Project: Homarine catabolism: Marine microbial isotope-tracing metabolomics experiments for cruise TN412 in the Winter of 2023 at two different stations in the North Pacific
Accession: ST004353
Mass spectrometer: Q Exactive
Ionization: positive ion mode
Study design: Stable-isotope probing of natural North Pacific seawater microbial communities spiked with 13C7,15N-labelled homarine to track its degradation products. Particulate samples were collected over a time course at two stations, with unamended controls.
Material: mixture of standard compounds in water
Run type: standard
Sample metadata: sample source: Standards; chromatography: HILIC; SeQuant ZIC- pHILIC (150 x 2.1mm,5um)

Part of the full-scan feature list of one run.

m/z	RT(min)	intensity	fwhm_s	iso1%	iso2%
194.085	8.78	4.3e5	130	-	-
455.181	8.79	4.7e5	15	18	-
61.040	8.79	2.9e5	56	-	-
112.051	8.81	2.7e7	14	4	-
244.093	8.81	1.3e7	14	11	1
487.179	8.81	9.1e6	11	19	4
118.065	8.81	1.6e6	7	-	-
144.066	8.81	4.6e5	21	-	-
95.025	8.81	4.3e5	14	-	-
267.078	8.81	3.2e5	16	11	-
205.090	8.81	2.9e5	22	18	-
126.055	8.81	1.8e5	20	-	-
266.075	8.85	3.2e6	16	-	-
204.087	8.85	3.0e6	29	-	-
138.055	8.85	2.3e6	36	8	-
222.097	8.85	1.8e6	29	-	-
186.076	8.85	1.3e6	33	8	-
509.161	8.85	1.2e6	11	18	3
477.163	8.85	5.3e5	17	-	-
282.049	8.85	3.3e5	16	-	-
113.048	8.85	2.8e5	13	-	-
168.066	8.85	1.9e5	34	-	-
87.092	8.90	8.4e5	4	-	-
150.078	8.90	5.5e5	4	-	-
367.094	8.90	5.2e5	4	-	-
101.071	8.90	3.2e5	4	-	-
76.076	8.90	3.0e5	4	-	-
126.066	8.90	2.7e5	5	-	-
117.103	8.90	2.1e5	5	-	-
97.077	8.90	2.1e5	7	-	-
395.142	8.95	1.0e6	10	18	4
417.124	8.96	4.6e5	7	14	-
152.057	9.04	2.9e7	13	5	-
197.115	9.04	2.6e5	14	-	-
174.039	9.05	4.4e6	13	6	-
325.088	9.05	9.1e5	9	8	-
190.013	9.05	5.2e5	14	-	-
153.054	9.05	5.0e5	14	8	-
135.030	9.05	4.0e5	12	-	-
255.120	9.05	3.7e5	14	12	-
627.187	9.05	3.3e5	7	29	-
303.106	9.05	2.4e5	9	-	-
395.128	9.07	5.0e5	15	19	-
114.092	9.07	4.8e5	13	-	-
118.065	9.11	1.6e6	12	-	-
122.081	9.17	7.2e5	12	4	-
92.037	9.17	7.2e5	90	-	-
128.954	9.19	2.9e5	30	-	-
244.079	9.27	2.1e6	53	-	-
465.169	9.27	2.2e5	33	20	-
445.165	9.27	2.1e5	36	-	-
260.053	9.27	1.8e5	27	-	-
62.061	9.28	6.8e5	41	-	-
114.092	9.30	4.7e5	28	-	-
234.077	9.31	2.2e6	71	8	-
144.066	9.31	2.1e5	32	-	-
245.083	9.36	1.9e5	33	-	-
455.167	9.38	4.2e5	42	-	-
301.050	9.47	1.9e5	9	-	-
162.020	9.48	1.2e6	13	3	5
373.107	9.48	6.3e5	13	15	10
184.002	9.48	3.7e5	14	-	-
351.125	9.48	2.8e5	10	16	-
140.038	9.50	8.0e6	10	3	5
370.056	9.50	7.9e5	12	11	13
512.138	9.50	4.5e5	9	19	14
250.051	9.50	4.1e5	32	-	-
279.068	9.50	3.3e5	8	-	-
243.101	9.50	1.9e5	8	-	-
105.074	9.57	2.3e5	116	-	-
100.076	9.62	1.9e5	333	-	-
118.065	9.64	1.7e6	9	-	-
354.051	9.64	2.0e5	108	-	-
315.158	9.64	2.0e5	29	-	-
200.981	9.65	3.7e5	9	-	-
120.081	9.67	9.1e5	13	-	-
62.061	9.68	6.1e5	6	-	-
114.092	9.68	5.2e5	6	-	-
86.061	9.68	5.0e5	65	-	-
295.129	9.70	2.0e7	12	14	2
506.217	9.70	3.9e5	11	30	-
88.076	9.70	3.7e5	159	-	-
166.086	9.70	2.3e5	13	-	-
103.055	9.70	1.8e5	11	-	-
317.111	9.71	9.4e5	16	15	-
285.103	9.71	8.8e5	15	-	-
578.221	9.71	3.7e5	11	24	-
87.092	9.71	2.8e5	4	-	-
152.057	9.79	7.2e6	16	6	-
135.030	9.79	2.1e5	17	-	-
284.099	9.80	7.9e6	15	-	-
589.173	9.80	3.6e5	10	24	-
455.167	9.80	3.0e5	24	-	-
306.081	9.82	3.1e6	15	12	2
517.169	9.82	2.4e5	10	-	-
322.055	9.83	5.0e5	16	14	10
118.065	9.85	1.5e6	14	-	-
527.171	9.85	1.9e5	15	26	-
146.118	9.92	3.6e7	18	7	-
87.045	9.92	3.2e6	18	-	-
